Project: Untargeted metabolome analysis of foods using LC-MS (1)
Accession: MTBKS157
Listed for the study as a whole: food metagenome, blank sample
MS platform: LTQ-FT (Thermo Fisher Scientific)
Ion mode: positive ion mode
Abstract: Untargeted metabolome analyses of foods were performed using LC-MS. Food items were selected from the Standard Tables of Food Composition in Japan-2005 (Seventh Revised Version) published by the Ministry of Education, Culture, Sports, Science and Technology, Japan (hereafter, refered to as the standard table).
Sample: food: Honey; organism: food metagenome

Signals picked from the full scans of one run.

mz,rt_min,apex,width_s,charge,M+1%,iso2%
552.447,11.89,2.3e4,18,-,-,-
1252.425,11.89,1.7e4,13,2,80,-
204.086,11.92,2.7e4,25,-,-,-
451.145,11.92,2.5e4,18,-,-,-
394.602,11.92,2.2e4,11,-,-,-
307.102,11.95,4.5e4,30,-,-,-
366.139,11.95,1.7e4,12,-,-,-
489.169,11.95,1.7e4,23,-,-,-
327.117,11.98,5.7e4,12,1,20,-
204.087,11.98,4.5e4,26,-,-,-
690.531,12.01,4.0e4,21,-,-,-
690.514,12.01,2.4e4,8,-,-,-
342.139,12.01,1.3e4,17,-,-,-
325.107,12.04,6.4e4,26,-,-,-
325.101,12.04,3.7e4,22,-,-,-
278.123,12.04,2.3e4,12,-,-,-
427.144,12.04,1.5e4,14,-,-,-
440.176,12.06,2.4e4,12,-,-,-
296.134,12.09,3.9e4,14,-,-,-
459.189,12.09,1.4e4,19,-,-,-
690.546,12.12,3.8e4,8,-,-,-
258.110,12.15,2.4e4,19,-,-,-
394.602,12.15,2.3e4,15,-,-,-
1381.032,12.15,2.1e4,37,-,-,-
920.712,12.15,1.5e4,10,-,-,-
502.220,12.15,1.3e4,10,-,-,-
440.176,12.18,2.7e4,7,-,-,-
613.828,12.23,3.2e4,9,-,-,-
296.134,12.26,6.8e4,10,1,15,-
459.190,12.26,2.5e4,19,-,-,-
460.355,12.35,1.8e4,12,-,-,-
789.145,12.38,4.2e4,9,-,-,-
489.168,12.38,3.4e4,9,-,-,-
459.190,12.38,2.9e4,9,-,-,-
487.142,12.38,1.8e4,47,-,-,-
613.779,12.41,4.7e4,12,-,-,-
394.578,12.41,2.7e4,6,-,-,-
342.139,12.41,1.6e4,19,-,-,-
295.100,12.41,1.4e4,9,-,-,-
1315.941,12.44,1.4e4,12,-,-,-
503.160,12.47,1.4e4,10,-,-,-
620.239,12.50,5.8e4,46,-,-,-
1405.470,12.50,1.4e4,16,2,97,-
325.101,12.53,6.8e4,28,-,-,-
1316.442,12.53,1.7e4,16,-,-,-
328.120,12.53,1.4e4,17,-,-,-
470.158,12.55,7.4e4,7,-,-,-
488.158,12.55,2.4e4,14,-,-,-
326.120,12.55,1.8e4,8,-,-,-
309.117,12.58,7.0e4,6,-,-,-
279.107,12.58,6.5e4,8,-,-,-
507.179,12.58,4.9e4,5,-,-,-
507.190,12.58,4.8e4,5,-,-,-
338.144,12.58,3.3e4,10,-,-,-
360.150,12.58,2.3e4,8,-,-,-
258.110,12.58,2.2e4,5,-,-,-
665.212,12.58,2.1e4,13,-,-,-
460.363,12.60,5.8e4,17,-,-,-
487.143,12.60,4.6e4,8,-,-,-
291.107,12.60,3.2e4,8,-,-,-
975.331,12.60,2.8e4,6,-,-,-
849.298,12.60,1.4e4,11,-,-,-
424.951,12.63,7.6e4,20,-,-,-
345.118,12.65,8.0e4,16,-,-,-
502.210,12.65,7.7e4,14,-,-,-
1104.828,12.65,7.0e4,14,-,-,-
577.176,12.65,6.7e4,14,-,-,-
375.128,12.65,5.6e4,13,-,-,-
368.285,12.65,5.3e4,10,-,-,-
503.160,12.65,4.6e4,9,-,-,-
631.190,12.65,4.2e4,11,-,-,-
687.243,12.65,3.9e4,33,-,-,-
488.146,12.65,3.7e4,17,-,-,-
424.939,12.68,8.0e4,16,-,-,-
447.149,12.68,7.7e4,16,-,-,-
291.107,12.68,7.4e4,7,-,-,-
581.207,12.68,7.1e4,8,-,-,-
387.128,12.68,7.0e4,10,-,-,-
627.213,12.68,7.0e4,8,-,-,-
465.160,12.68,6.8e4,10,-,-,-
551.197,12.68,6.7e4,10,-,-,-
333.118,12.68,6.6e4,11,-,-,-
334.150,12.68,6.6e4,8,-,-,-
243.086,12.68,6.3e4,11,-,-,-
415.123,12.68,6.2e4,14,-,-,-
485.150,12.68,6.1e4,25,-,-,-
393.139,12.68,5.7e4,11,-,-,-
533.171,12.68,5.7e4,8,-,-,-
477.160,12.68,5.7e4,13,-,-,-
331.102,12.68,5.5e4,15,-,-,-
460.350,12.68,5.1e4,19,-,-,-
557.208,12.68,4.6e4,13,-,-,-
255.086,12.68,4.6e4,28,-,-,-
326.111,12.68,4.1e4,10,-,-,-
368.291,12.68,3.8e4,16,-,-,-
332.134,12.68,3.8e4,11,-,-,-
350.144,12.68,3.8e4,14,-,-,-
219.086,12.68,3.5e4,8,-,-,-
625.196,12.68,3.4e4,8,-,-,-
649.238,12.68,3.4e4,14,-,-,-
323.097,12.68,3.1e4,19,-,-,-
508.195,12.68,2.6e4,14,-,-,-
394.171,12.71,8.0e4,6,-,-,-
247.081,12.71,8.0e4,14,-,-,-
369.139,12.71,7.1e4,10,-,-,-
406.171,12.71,6.9e4,10,-,-,-
422.165,12.71,6.6e4,10,-,-,-
297.117,12.71,6.1e4,10,-,-,-
489.162,12.71,5.3e4,16,-,-,-
352.160,12.71,5.0e4,14,-,-,-
569.208,12.71,4.9e4,10,-,-,-
575.181,12.71,4.9e4,11,-,-,-
429.160,12.71,4.5e4,13,-,-,-
378.176,12.71,4.4e4,10,-,-,-
657.223,12.71,3.8e4,8,-,-,-
481.561,12.71,3.6e4,18,-,-,-
357.118,12.71,3.6e4,10,-,-,-
509.186,12.71,3.4e4,8,-,-,-
450.221,12.71,3.3e4,19,-,-,-
403.144,12.71,3.1e4,14,-,-,-
231.086,12.71,3.0e4,10,-,-,-
145.049,12.71,3.0e4,8,-,-,-
665.212,12.71,2.9e4,13,-,-,-
460.370,12.74,7.3e4,13,-,-,-
502.216,12.74,6.9e4,11,-,-,-
587.218,12.74,6.6e4,11,-,-,-
368.155,12.74,5.9e4,12,-,-,-
517.220,12.74,4.0e4,23,-,-,-
424.181,12.74,3.5e4,18,-,-,-
259.080,12.74,3.1e4,22,-,-,-
433.153,12.74,3.0e4,26,-,-,-
460.377,12.76,8.0e4,13,-,-,-
345.139,12.76,6.2e4,20,-,-,-
368.306,12.76,5.2e4,8,-,-,-
422.794,12.76,3.7e4,16,-,-,-
1010.348,12.76,3.7e4,9,-,-,-
591.213,12.79,7.8e4,19,-,-,-
384.150,12.79,5.0e4,22,-,-,-
327.700,12.79,2.5e4,12,-,-,-
521.088,12.81,4.4e4,14,-,-,-
559.450,12.81,3.1e4,25,-,-,-
341.107,12.81,3.0e4,9,-,-,-
342.139,12.84,5.6e4,21,-,-,-
482.186,12.84,4.6e4,41,-,-,-
217.070,12.84,3.6e4,17,-,-,-
355.123,12.86,7.3e4,10,-,-,-
422.165,12.86,7.2e4,19,-,-,-
309.117,12.89,7.4e4,18,-,-,-
1135.378,12.89,7.4e4,27,-,-,-
1171.399,12.89,5.1e4,26,-,-,-
325.089,12.89,1.9e4,9,-,-,-
412.181,12.91,3.5e4,10,-,-,-
360.150,12.91,2.9e4,12,-,-,-
280.138,12.97,6.2e4,22,-,-,-
831.287,12.97,5.0e4,38,-,-,-
368.313,12.97,4.7e4,11,-,-,-
482.206,12.97,3.4e4,15,-,-,-
163.849,12.97,3.0e4,12,-,-,-
229.070,12.99,5.7e4,15,-,-,-
481.347,12.99,4.3e4,17,-,-,-
285.097,12.99,4.2e4,13,-,-,-
667.188,12.99,3.5e4,24,-,-,-
459.171,13.01,7.8e4,12,-,-,-
542.180,13.01,7.8e4,13,-,-,-
615.213,13.01,7.7e4,13,-,-,-
415.123,13.01,7.7e4,13,-,-,-
481.155,13.01,7.5e4,24,-,-,-
435.150,13.01,7.2e4,22,-,-,-
351.128,13.01,6.9e4,8,-,-,-
523.186,13.01,6.6e4,10,-,-,-
361.134,13.01,5.7e4,30,-,-,-
457.146,13.01,5.2e4,10,-,-,-
579.213,13.01,5.0e4,32,-,-,-
1136.381,13.01,4.2e4,34,-,-,-
497.150,13.01,3.2e4,14,-,-,-
523.166,13.04,7.6e4,16,-,-,-
341.108,13.04,7.5e4,18,-,-,-
963.528,13.04,6.8e4,55,-,-,-
957.126,13.04,6.6e4,67,-,-,-
483.170,13.04,5.8e4,16,-,-,-
333.118,13.04,5.7e4,10,-,-,-
403.123,13.04,5.6e4,16,-,-,-
319.102,13.04,5.4e4,9,-,-,-
449.378,13.04,5.3e4,42,-,-,-
519.334,13.04,5.1e4,19,-,-,-
127.331,13.04,5.0e4,15,-,-,-
482.853,13.04,5.0e4,16,-,-,-
417.160,13.04,4.8e4,15,-,-,-
559.165,13.04,4.0e4,10,-,-,-
960.957,13.06,7.8e4,51,-,-,-
1118.867,13.06,7.6e4,68,-,-,-
266.095,13.06,7.2e4,13,-,-,-
217.071,13.06,7.1e4,32,-,-,-
467.139,13.06,7.1e4,18,-,-,-
373.133,13.06,6.8e4,16,-,-,-
243.086,13.06,6.3e4,24,-,-,-
480.704,13.06,6.2e4,55,-,-,-
844.081,13.06,6.1e4,51,-,-,-
480.811,13.06,5.8e4,120,-,-,-
683.219,13.06,5.8e4,7,-,-,-
549.181,13.06,5.2e4,19,-,-,-
515.863,13.06,4.9e4,9,-,-,-
953.751,13.06,4.9e4,9,-,-,-
509.186,13.06,4.8e4,10,-,-,-
505.187,13.06,4.3e4,18,-,-,-
483.177,13.06,4.0e4,34,-,-,-
325.093,13.06,3.8e4,44,-,-,-
631.189,13.06,3.8e4,27,-,-,-
613.165,13.06,3.6e4,16,-,-,-
325.084,13.06,3.4e4,16,-,-,-
487.125,13.06,3.0e4,24,-,-,-
613.856,13.09,7.9e4,18,-,-,-
789.242,13.09,7.8e4,13,-,-,-
750.982,13.09,7.4e4,49,-,-,-
323.097,13.09,5.8e4,38,-,-,-
516.726,13.09,5.4e4,55,-,-,-
296.105,13.09,4.4e4,22,-,-,-
315.107,13.09,4.2e4,18,-,-,-
325.129,13.09,4.0e4,52,-,-,-
368.309,13.11,7.9e4,19,-,-,-
670.711,13.11,7.0e4,68,-,-,-
565.602,13.11,6.7e4,59,-,-,-
747.863,13.11,6.6e4,30,-,-,-
518.711,13.11,6.4e4,55,-,-,-
448.259,13.11,6.1e4,73,-,-,-
849.054,13.11,6.0e4,16,-,-,-
366.139,13.11,5.8e4,21,-,-,-
321.118,13.11,5.2e4,34,-,-,-
481.991,13.11,4.9e4,35,-,-,-
487.178,13.11,4.8e4,33,-,-,-
145.049,13.11,4.4e4,12,-,-,-
319.102,13.11,4.4e4,19,-,-,-
223.080,13.11,4.3e4,12,-,-,-
237.096,13.11,3.9e4,10,-,-,-
241.070,13.11,3.6e4,22,-,-,-
331.102,13.13,7.5e4,10,-,-,-
434.137,13.13,6.1e4,33,-,-,-
433.155,13.13,4.9e4,21,-,-,-
222.097,13.13,4.5e4,16,-,-,-
373.134,13.16,6.3e4,8,-,-,-
316.125,13.16,5.5e4,13,-,-,-
253.070,13.16,5.1e4,25,-,-,-
381.079,13.18,7.2e4,21,-,-,-
611.950,13.18,6.3e4,56,-,-,-
518.586,13.18,6.1e4,22,-,-,-
469.134,13.18,4.5e4,21,-,-,-
453.150,13.18,3.9e4,34,-,-,-
516.232,13.21,6.4e4,33,-,-,-
683.224,13.21,5.7e4,19,-,-,-
483.393,13.21,4.7e4,9,-,-,-
690.600,13.21,4.3e4,11,-,-,-
272.084,13.21,4.0e4,26,-,-,-
325.138,13.21,2.8e4,21,-,-,-
296.105,13.24,5.8e4,12,-,-,-
381.139,13.26,6.0e4,13,-,-,-
223.081,13.26,5.7e4,14,-,-,-
283.102,13.26,5.5e4,38,-,-,-
361.113,13.29,7.1e4,10,-,-,-
399.149,13.29,6.3e4,19,-,-,-
467.139,13.29,5.2e4,17,-,-,-
229.070,13.29,5.0e4,23,-,-,-
303.107,13.29,3.1e4,11,-,-,-
403.145,13.29,2.7e4,9,-,-,-
366.139,13.31,7.4e4,12,-,-,-
543.132,13.31,5.8e4,18,-,-,-
273.097,13.31,5.6e4,33,-,-,-
205.070,13.31,3.9e4,60,-,-,-
305.087,13.31,3.3e4,6,-,-,-
661.217,13.34,6.4e4,26,-,-,-
368.305,13.34,5.8e4,45,-,-,-
517.468,13.34,5.8e4,63,-,-,-
559.016,13.34,5.7e4,20,-,-,-
517.221,13.34,5.0e4,10,-,-,-
325.131,13.34,3.1e4,16,-,-,-
325.074,13.34,2.2e4,10,-,-,-
661.181,13.36,7.5e4,18,-,-,-
348.129,13.36,5.4e4,12,-,-,-
394.594,13.36,4.4e4,22,-,-,-
812.273,13.36,4.3e4,9,-,-,-
613.801,13.36,4.2e4,18,-,-,-
525.181,13.36,3.9e4,15,-,-,-
307.097,13.36,3.0e4,19,-,-,-
433.114,13.36,2.6e4,10,-,-,-
424.942,13.36,2.6e4,7,-,-,-
603.213,13.38,6.9e4,27,-,-,-
405.139,13.38,5.2e4,14,-,-,-
341.108,13.41,4.8e4,7,-,-,-
330.118,13.41,3.6e4,22,-,-,-
454.191,13.41,3.5e4,19,-,-,-
505.186,13.41,2.8e4,11,-,-,-
198.097,13.43,3.3e4,16,-,-,-
353.108,13.46,6.3e4,10,-,-,-
454.155,13.48,6.8e4,16,-,-,-
235.080,13.48,6.8e4,23,-,-,-
613.863,13.48,5.5e4,12,-,-,-
145.049,13.48,4.5e4,49,-,-,-
361.134,13.48,4.4e4,17,-,-,-
519.584,13.50,7.8e4,73,-,-,-
518.960,13.50,7.6e4,48,-,-,-
326.111,13.50,7.2e4,8,-,-,-
1109.315,13.50,7.0e4,18,-,-,-
616.842,13.50,5.1e4,16,-,-,-
518.213,13.50,4.9e4,10,-,-,-
368.300,13.52,6.9e4,32,-,-,-
558.581,13.52,6.7e4,13,-,-,-
492.171,13.52,4.2e4,8,-,-,-
745.540,13.54,7.4e4,51,-,-,-
434.202,13.54,6.7e4,6,-,-,-
516.231,13.54,6.5e4,21,-,-,-
450.785,13.54,6.5e4,69,-,-,-
460.181,13.54,6.2e4,6,-,-,-
596.255,13.54,6.2e4,7,-,-,-
448.538,13.54,5.9e4,64,-,-,-
425.140,13.54,5.6e4,11,-,-,-
223.108,13.54,5.0e4,6,-,-,-
518.088,13.57,7.5e4,120,-,-,-
354.154,13.57,7.3e4,10,-,-,-
480.170,13.57,7.1e4,86,-,-,-
559.885,13.57,7.1e4,36,-,-,-
564.717,13.57,6.2e4,86,-,-,-
478.192,13.57,5.8e4,8,-,-,-
440.176,13.57,5.8e4,23,-,-,-
508.202,13.57,4.7e4,10,-,-,-
449.940,13.59,5.1e4,46,-,-,-
564.273,13.59,5.0e4,20,-,-,-
519.191,13.59,4.4e4,16,-,-,-
439.144,13.62,7.3e4,12,-,-,-
327.128,13.62,6.1e4,7,-,-,-
749.420,13.62,6.0e4,46,-,-,-
213.096,13.62,3.5e4,15,-,-,-
417.139,13.64,6.1e4,13,-,-,-
321.117,13.64,6.1e4,13,-,-,-
277.091,13.64,5.9e4,19,-,-,-
451.068,13.64,5.5e4,52,-,-,-
405.139,13.64,5.1e4,16,-,-,-
613.796,13.64,5.0e4,12,-,-,-
460.353,13.64,4.3e4,7,-,-,-
490.172,13.64,4.1e4,10,-,-,-
520.963,13.64,3.5e4,38,-,-,-
327.128,13.66,5.7e4,24,-,-,-
337.113,13.66,5.3e4,19,-,-,-
459.170,13.66,4.8e4,19,-,-,-
205.071,13.66,4.7e4,7,-,-,-
381.139,13.66,3.7e4,7,-,-,-
127.331,13.66,3.6e4,12,-,-,-
531.192,13.66,3.2e4,13,-,-,-
363.144,13.66,2.9e4,10,-,-,-
525.181,13.66,2.7e4,7,-,-,-
308.105,13.69,7.5e4,18,-,-,-
217.071,13.69,6.2e4,15,-,-,-
483.170,13.69,4.1e4,27,-,-,-
594.108,13.69,3.4e4,12,-,-,-
613.778,13.69,2.3e4,9,-,-,-
349.113,13.71,4.7e4,13,-,-,-
489.202,13.71,3.0e4,10,-,-,-
457.148,13.71,2.9e4,9,-,-,-
363.128,13.71,2.5e4,21,-,-,-
424.976,13.74,5.5e4,6,-,-,-
369.139,13.74,4.8e4,24,-,-,-
261.096,13.74,4.7e4,16,-,-,-
290.095,13.76,6.8e4,16,-,-,-
399.149,13.76,6.0e4,32,-,-,-
237.097,13.76,4.9e4,13,-,-,-
243.086,13.76,4.5e4,22,-,-,-
361.133,13.76,4.1e4,22,-,-,-
351.128,13.76,3.2e4,28,-,-,-
325.102,13.79,6.2e4,16,-,-,-
441.160,13.79,5.7e4,15,-,-,-
502.217,13.84,6.2e4,6,-,-,-
482.422,13.84,6.1e4,18,-,-,-
291.107,13.84,3.9e4,15,-,-,-
253.071,13.84,2.7e4,10,-,-,-
309.118,13.86,7.2e4,21,-,-,-
424.944,13.86,5.5e4,12,-,-,-
195.085,13.86,5.0e4,20,-,-,-
213.097,13.86,4.3e4,43,-,-,-
323.097,13.86,3.3e4,17,-,-,-
385.091,13.86,2.9e4,27,-,-,-
325.088,13.86,1.7e4,29,-,-,-
247.081,13.88,7.7e4,72,-,-,-
920.699,13.88,7.1e4,10,-,-,-
385.134,13.88,7.0e4,19,-,-,-
353.107,13.88,5.2e4,25,-,-,-
259.081,13.88,4.5e4,9,-,-,-
458.158,13.88,4.0e4,9,-,-,-
303.107,13.88,3.6e4,21,-,-,-
471.170,13.88,2.8e4,15,-,-,-
296.134,13.88,2.7e4,24,-,-,-
355.123,13.91,5.7e4,20,-,-,-
439.144,13.91,4.5e4,20,-,-,-
381.139,13.91,3.5e4,28,-,-,-
267.107,13.91,2.2e4,15,-,-,-
325.080,13.91,1.7e4,15,-,-,-
217.071,13.93,5.6e4,60,-,-,-
223.081,13.93,3.8e4,28,-,-,-
237.096,13.93,3.7e4,17,-,-,-
229.070,13.93,3.6e4,24,-,-,-
750.984,13.93,3.6e4,45,-,-,-
747.863,13.93,3.4e4,16,-,-,-
424.966,13.96,7.5e4,10,-,-,-
